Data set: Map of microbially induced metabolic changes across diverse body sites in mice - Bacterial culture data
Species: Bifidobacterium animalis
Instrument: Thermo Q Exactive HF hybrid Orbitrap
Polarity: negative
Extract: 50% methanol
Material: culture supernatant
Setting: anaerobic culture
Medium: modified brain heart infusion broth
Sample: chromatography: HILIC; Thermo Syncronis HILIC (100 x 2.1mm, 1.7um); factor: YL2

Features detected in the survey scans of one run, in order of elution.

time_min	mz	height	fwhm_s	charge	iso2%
6.75	356.755	1.5e4	9	-	-
6.75	466.680	1.3e4	6	-	-
6.75	511.920	1.3e4	8	-	-
6.75	208.933	1.3e4	4	-	-
6.75	160.855	1.2e4	8	-	-
6.75	555.902	1.1e4	5	-	-
6.75	588.542	1.1e4	3	-	-
6.76	92.911	9.6e4	7	-	-
6.76	289.943	5.7e4	5	-	-
6.76	504.627	5.3e4	10	-	-
6.76	300.045	3.9e4	7	-	-
6.76	215.867	3.7e4	5	-	-
6.76	350.763	3.2e4	12	-	-
6.76	470.674	2.5e4	10	-	-
6.76	506.624	2.4e4	10	-	-
6.76	290.016	2.1e4	5	-	-
6.76	340.781	2.0e4	11	-	-
6.76	468.677	2.0e4	9	-	-
6.76	147.044	1.8e4	4	-	-
6.76	419.155	1.8e4	3	-	-
6.76	426.693	1.6e4	7	-	-
6.76	310.000	1.6e4	4	-	-
6.76	434.635	1.5e4	3	-	-
6.76	455.860	1.3e4	4	-	-
6.77	94.942	7.5e4	10	-	-
6.77	291.940	3.9e4	5	-	-
6.77	493.949	2.7e4	11	-	-
6.77	286.139	2.0e4	5	-	-
6.77	302.149	1.9e4	5	-	-
6.77	105.957	1.5e4	19	-	-
6.77	358.003	1.4e4	7	-	-
6.77	382.027	1.3e4	6	-	-
6.77	96.939	1.2e4	8	-	-
6.77	384.996	1.2e4	3	-	-
6.78	84.009	3.3e4	11	-	-
6.78	183.847	3.2e4	5	-	-
6.78	204.042	2.9e4	5	-	-
6.78	185.844	2.8e4	5	-	-
6.78	165.018	1.3e4	4	-	-
6.78	135.970	1.1e4	6	-	-
6.79	279.108	8.7e4	6	1	-
6.79	300.119	5.8e4	4	-	-
6.79	138.906	2.4e4	18	-	-
6.79	164.909	1.6e4	16	-	-
6.79	415.200	1.5e4	18	-	-
6.79	450.706	1.3e4	9	-	-
6.80	292.805	6.4e4	14	-	-
6.80	236.844	5.4e4	14	-	-
6.80	237.100	4.4e4	5	-	-
6.80	633.322	2.4e4	10	-	-
6.80	341.145	2.3e4	5	-	-
6.80	489.270	2.3e4	8	-	-
6.80	336.095	2.0e4	3	-	-
6.80	317.040	1.4e4	4	-	-
6.80	261.079	1.3e4	3	-	-
6.80	456.698	1.2e4	13	-	-
6.81	336.787	8.8e4	13	-	-
6.81	294.802	8.5e4	14	-	-
6.81	222.867	6.7e4	15	-	-
6.81	394.745	3.9e4	10	-	-
6.81	113.008	3.6e4	9	-	-
6.81	396.742	3.0e4	10	2	-
6.81	452.703	2.9e4	9	-	-
6.81	354.758	2.7e4	13	-	-
6.81	454.701	2.6e4	9	-	-
6.81	412.716	2.5e4	13	-	-
6.81	388.160	1.8e4	4	-	-
6.81	398.739	1.5e4	11	-	-
6.81	239.097	1.4e4	6	-	-
6.81	393.189	1.4e4	3	-	-
6.81	176.888	1.3e4	15	-	-
6.81	418.751	1.3e4	6	-	-
6.81	478.706	1.2e4	6	-	-
6.82	330.202	8.9e4	6	1	-
6.82	334.790	5.2e4	11	-	-
6.82	366.178	4.9e4	4	-	-
6.82	296.799	4.4e4	13	-	-
6.82	404.774	3.2e4	8	-	-
6.82	348.812	3.0e4	9	-	-
6.82	317.032	2.9e4	4	-	-
6.82	282.822	2.5e4	14	-	-
6.82	292.925	2.5e4	3	-	-
6.82	357.213	2.4e4	5	-	-
6.82	364.786	1.9e4	7	-	-
6.82	310.776	1.9e4	12	-	-
6.82	462.732	1.8e4	7	-	-
6.82	368.175	1.8e4	4	-	-
6.82	408.722	1.7e4	9	-	-
6.82	422.745	1.6e4	9	-	-
6.82	394.975	1.6e4	4	-	-
6.82	488.735	1.5e4	5	-	-
6.82	372.993	1.5e4	4	-	-
6.82	464.729	1.4e4	8	-	-
6.82	455.189	1.4e4	4	-	-
6.82	271.084	1.3e4	4	-	-
6.82	448.017	1.2e4	6	-	-
6.83	162.912	1.0e5	14	-	-
6.83	315.035	9.4e4	5	-	-
6.83	417.216	7.3e4	6	1	-
6.83	235.108	6.3e4	5	1	-
6.83	112.962	5.4e4	5	-	-
6.83	453.192	4.2e4	4	-	-
6.83	337.017	3.1e4	6	-	-
6.83	279.058	2.6e4	8	-	-
6.83	325.064	2.3e4	8	-	-
6.83	402.777	1.9e4	8	-	-
6.83	347.045	1.8e4	9	-	-
6.83	339.014	1.7e4	4	-	-
6.83	556.311	1.6e4	9	-	-
6.83	472.761	1.4e4	7	-	-
6.83	329.126	1.3e4	5	-	-
6.83	320.805	1.2e4	7	-	-
6.83	480.703	1.2e4	6	-	-
6.83	496.767	1.1e4	6	-	-
6.83	396.972	1.1e4	3	-	-
6.83	374.815	1.1e4	5	-	-
6.84	441.186	9.4e4	5	1	33
6.84	257.956	8.3e4	3	-	-
6.84	128.877	7.7e4	9	-	-
6.84	346.815	7.0e4	8	-	-
6.84	419.205	6.0e4	5	1	35
6.84	499.145	2.7e4	4	-	-
6.84	360.792	2.5e4	9	-	-
6.84	420.748	2.1e4	8	-	-
6.84	406.771	2.0e4	7	-	-
6.84	501.142	1.9e4	5	-	-
6.84	174.864	1.6e4	15	-	-
6.84	498.764	1.6e4	6	-	-
6.84	446.020	1.4e4	9	-	-
6.84	104.933	1.1e4	10	-	-
6.85	188.045	8.8e4	4	-	-
6.85	246.872	4.5e4	8	-	-
6.85	372.818	3.1e4	8	-	-
6.85	370.821	3.1e4	8	-	-
6.85	190.042	2.5e4	4	-	-
6.85	430.776	2.2e4	7	-	-
6.85	509.173	2.1e4	5	-	-
6.85	470.764	1.4e4	4	-	-
6.85	480.793	1.3e4	7	-	-
6.85	148.979	1.3e4	11	-	-
6.85	322.152	1.2e4	5	-	-
6.85	557.103	1.2e4	3	-	-
6.86	293.149	9.0e4	6	1	-
6.86	265.987	8.4e4	8	-	-
6.86	290.854	6.0e4	8	-	-
6.86	388.062	5.3e4	15	-	-
6.86	310.149	5.2e4	3	-	-
6.86	344.818	4.6e4	10	-	-
6.86	414.803	3.7e4	7	-	-
6.86	146.982	3.5e4	10	-	-
6.86	267.984	3.4e4	6	-	-
6.86	300.883	2.8e4	8	-	-
6.86	351.076	2.7e4	4	-	-
6.86	438.808	2.3e4	8	-	-
6.86	412.806	2.3e4	8	-	-
6.86	440.805	2.1e4	8	-	-
6.86	428.779	1.9e4	6	-	-
6.86	416.800	1.7e4	6	-	-
6.86	482.790	1.6e4	8	-	-
6.86	324.019	1.5e4	9	-	-
6.86	328.837	1.2e4	8	-	-
6.86	426.828	1.2e4	6	-	-
6.86	564.257	1.2e4	6	-	-
6.86	361.136	1.1e4	5	-	-
6.87	283.162	9.7e4	3	-	-
6.87	451.215	8.7e4	5	1	-
6.87	312.863	8.2e4	9	-	-
6.87	113.007	7.1e4	4	-	-
6.87	354.847	6.6e4	8	-	-
6.87	356.844	6.3e4	8	-	-
6.87	364.197	5.9e4	3	-	-
6.87	61.988	3.4e4	6	-	-
6.87	424.831	3.2e4	7	-	-
6.87	247.111	3.2e4	8	-	-
6.87	179.055	3.1e4	5	-	-
6.87	232.896	2.9e4	9	-	-
6.87	296.064	2.9e4	7	-	-
6.87	358.841	2.2e4	8	-	-
6.87	170.079	2.2e4	3	-	-
6.87	242.100	2.1e4	3	-	-
6.87	519.202	1.8e4	6	-	-
6.87	508.792	1.5e4	6	-	-
6.87	384.225	1.4e4	3	-	-
6.87	298.061	1.1e4	7	-	-
6.88	529.283	1.1e5	4	1	-
6.88	155.009	7.8e4	4	-	-
6.88	111.020	7.5e4	4	-	-
6.88	492.819	1.9e4	6	-	-
6.88	181.071	1.3e4	8	-	-
6.88	318.870	1.2e4	7	-	-
6.88	316.857	1.1e4	6	-	-
6.89	432.863	6.1e4	6	-	-
6.89	314.860	5.6e4	10	-	-
6.89	459.226	5.3e4	12	1	-
6.89	586.239	4.8e4	8	1	24
6.89	380.850	4.6e4	8	-	-
6.89	422.834	3.9e4	7	-	-
6.89	434.860	3.8e4	7	-	-
6.89	382.847	3.4e4	8	-	-
6.89	150.055	2.2e4	22	-	-
6.89	490.821	2.0e4	5	-	-
6.89	390.059	1.9e4	12	-	-
6.89	332.163	1.6e4	7	-	-
6.89	112.992	1.5e4	12	-	-
6.89	506.795	1.5e4	6	-	-
6.89	392.006	1.3e4	9	-	-
6.89	560.806	1.1e4	3	-	-
6.90	366.873	8.1e4	6	-	-
6.90	136.862	5.2e4	9	-	-
6.90	227.139	5.2e4	24	1	-
6.90	182.896	5.2e4	20	-	-
6.90	448.837	3.8e4	7	-	-
6.90	500.850	3.3e4	6	-	-
6.90	316.873	3.3e4	9	-	-
6.90	256.901	3.2e4	11	-	-
6.90	450.834	2.5e4	7	-	-
6.90	159.869	2.4e4	5	-	-
6.90	568.837	2.0e4	5	-	-
6.90	518.821	1.9e4	6	-	-
6.90	338.865	1.9e4	10	-	-
6.90	502.847	1.9e4	6	-	-
6.90	92.920	1.8e4	14	-	-
6.90	514.268	1.7e4	5	-	-
6.90	584.811	1.7e4	6	-	-
6.90	574.782	1.1e4	5	-	-
6.91	392.876	3.0e4	7	-	-
6.91	384.860	2.5e4	10	-	-
6.91	516.824	2.2e4	7	-	-
6.91	406.852	1.7e4	6	-	-
6.91	654.226	1.3e4	7	-	-
6.92	113.008	8.8e4	5	-	-
6.92	112.963	8.1e4	4	-	-
6.92	180.066	3.0e4	5	-	-
6.92	456.049	1.8e4	11	-	-
6.92	528.850	1.5e4	7	-	-
6.94	390.879	7.7e4	8	-	-
6.94	458.866	6.1e4	7	-	-
6.94	578.866	3.2e4	7	-	-
6.94	460.863	2.2e4	8	-	-
6.94	112.976	2.0e4	8	-	-
6.94	112.978	1.9e4	5	-	-
6.94	474.839	1.8e4	9	-	-
6.94	459.994	1.4e4	8	-	-
6.94	214.048	1.3e4	12	-	-
6.94	542.827	1.1e4	7	-	-
6.94	297.972	1.1e4	9	-	-
6.95	596.268	1.1e5	7	1	-
6.95	266.061	1.0e5	6	1	-
6.95	196.946	8.7e4	24	-	-
6.95	157.870	6.8e4	7	-	-
6.95	334.048	6.7e4	5	-	-
6.95	510.879	5.9e4	7	-	-
6.95	344.217	4.2e4	14	1	-
6.95	526.853	3.8e4	7	-	-
6.95	361.105	3.8e4	5	-	-
6.95	344.003	3.6e4	7	-	-
6.95	159.869	3.5e4	3	-	-
6.95	664.255	3.3e4	6	1	-
6.95	411.990	2.3e4	7	-	-
6.95	479.977	2.3e4	5	-	-
6.95	216.134	1.9e4	7	-	-
6.95	512.876	1.6e4	9	-	-
6.95	605.997	1.5e4	5	-	-
6.95	732.242	1.4e4	5	-	-
6.95	418.009	1.2e4	5	-	-
6.95	274.021	1.2e4	11	-	-
6.95	662.827	1.1e4	9	-	-
6.96	402.035	4.9e4	5	-	-
6.96	328.113	3.3e4	5	-	-
6.96	470.022	2.9e4	5	-	-
6.96	488.059	2.5e4	22	-	-
6.96	594.840	2.3e4	7	-	-
6.96	538.009	2.1e4	5	-	-
6.96	254.161	2.1e4	4	-	-
6.96	547.965	1.5e4	5	-	-
6.96	303.971	1.4e4	11	-	-
6.96	485.996	1.4e4	4	-	-
6.96	295.126	1.3e4	11	-	-
6.96	368.032	1.1e4	16	-	-
6.96	350.022	1.1e4	5	-	-
6.97	536.882	8.9e4	11	1	7
6.97	130.957	5.5e4	32	-	-
6.97	348.894	4.8e4	15	-	-
6.97	416.881	4.4e4	13	-	-
6.97	604.869	4.3e4	11	-	-
6.97	484.868	3.7e4	14	-	-
6.97	420.072	3.3e4	28	-	-
6.97	280.907	3.2e4	19	-	-
6.97	552.855	2.5e4	11	-	-
6.97	410.863	2.4e4	22	-	-
6.97	405.085	1.9e4	10	-	-
6.97	656.882	1.9e4	10	-	-
6.97	129.975	1.8e4	25	-	-
6.97	151.996	1.5e4	29	-	-
6.97	620.843	1.5e4	7	-	-
6.97	602.052	1.4e4	13	-	-
6.97	360.972	1.3e4	11	-	-
6.97	556.046	1.2e4	22	-	-
6.97	300.971	1.1e4	9	-	-
6.98	588.895	6.7e4	11	1	-
6.98	337.098	3.5e4	20	-	-
6.98	327.968	2.9e4	5	-	-
6.98	534.065	2.4e4	25	-	-
6.98	672.856	1.8e4	5	-	-
6.98	154.995	1.3e4	26	-	-
6.99	395.955	1.8e4	5	-	-
6.99	181.965	1.3e4	5	-	-
7.00	259.981	3.3e4	5	-	-
7.00	530.863	1.6e4	11	-	-
7.00	292.985	1.6e4	20	-	-
7.00	469.898	1.2e4	13	-	-
7.01	181.975	5.0e4	17	-	-
7.01	192.928	2.8e4	11	-	-
7.01	334.176	2.8e4	6	1	-
7.01	182.976	2.1e4	15	-	-
7.01	112.978	1.9e4	6	-	-
7.01	224.998	1.7e4	15	-	-
7.02	112.991	2.0e4	5	-	-
7.02	112.977	2.0e4	7	-	-
7.02	113.989	1.5e4	32	-	-
7.02	112.976	1.5e4	10	-	-
7.03	423.017	8.8e4	5	1	-
7.03	84.990	7.9e4	26	-	-
7.03	543.017	7.7e4	5	1	-
7.03	329.027	6.4e4	5	1	32
7.03	261.040	5.8e4	5	1	28
7.03	491.004	5.7e4	5	1	-
7.03	429.152	5.0e4	3	1	-
7.03	558.991	3.5e4	5	1	-
7.03	497.140	3.4e4	3	1	-
7.03	346.061	3.4e4	7	-	-
7.03	462.876	3.2e4	20	-	-
7.03	611.004	3.2e4	5	-	-
7.03	488.187	2.4e4	5	-	-
7.03	225.063	2.4e4	5	-	-
7.03	397.014	2.3e4	5	-	-
7.03	565.127	2.1e4	3	-	-
7.03	465.001	1.9e4	5	-	-
7.03	626.978	1.8e4	5	-	-
7.03	116.050	1.7e4	3	-	-
7.03	678.991	1.7e4	5	-	-
7.03	484.985	1.7e4	4	-	-
7.03	414.049	1.6e4	7	-	-
7.03	480.975	1.4e4	3	-	-
7.03	412.988	1.4e4	5	-	-
7.03	309.024	1.3e4	5	-	-
7.03	438.991	1.3e4	3	-	-
7.03	148.952	1.1e4	27	-	-
7.04	113.007	9.4e4	3	-	-
7.04	293.050	4.0e4	5	-	-
7.04	349.011	3.5e4	5	-	-
7.04	416.998	2.5e4	5	-	-
7.04	112.995	1.6e4	4	-	-
7.04	249.087	1.4e4	3	-	-
7.04	532.988	1.4e4	5	-	-
7.04	272.066	1.3e4	3	-	-
7.04	256.919	1.3e4	28	-	-
7.04	552.972	1.2e4	4	-	-
7.04	694.965	1.2e4	5	-	-
7.06	376.186	2.8e4	6	-	-
7.06	112.977	2.3e4	5	-	-
7.06	311.106	1.4e4	5	-	-
7.06	556.174	1.4e4	6	-	-
7.07	394.889	1.1e5	20	-	-
7.07	249.807	2.3e4	8	-	-
7.07	478.850	1.2e4	22	-	-
7.08	113.007	1.0e5	7	-	-
7.08	471.280	2.2e4	5	-	-
7.08	129.962	1.5e4	27	-	-
7.08	328.902	1.4e4	21	-	-
7.08	646.255	1.3e4	10	-	-
7.09	569.255	1.6e4	11	-	-
7.10	112.993	1.6e4	15	-	-
7.11	356.138	1.8e4	5	-	-
7.11	571.940	1.5e4	5	-	-
7.12	112.963	1.0e5	6	-	-
7.12	331.106	9.5e4	15	-	-
7.12	419.992	9.3e4	6	1	-
7.12	319.075	9.3e4	5	1	8
7.12	232.004	8.4e4	5	1	7
7.12	401.196	8.1e4	3	1	-
7.12	293.973	7.9e4	6	-	-
7.12	299.113	7.6e4	3	1	12
7.12	367.978	5.2e4	6	-	-
7.12	487.979	5.1e4	6	1	-
7.12	299.991	3.4e4	5	-	-
7.12	435.965	3.2e4	6	-	-
7.12	361.960	3.0e4	6	-	-
7.12	429.947	2.5e4	5	-	-
7.12	345.119	2.4e4	3	-	-
7.12	555.966	2.3e4	6	-	-
7.12	372.212	2.3e4	5	-	-
7.12	503.953	2.1e4	5	-	-
7.12	387.062	2.1e4	5	-	-
7.12	260.056	1.6e4	8	-	-
7.12	397.018	1.6e4	7	-	-
7.12	455.050	1.6e4	3	-	-
7.12	288.122	1.5e4	5	-	-
7.12	497.934	1.5e4	7	-	-
7.12	341.975	1.2e4	5	-	-
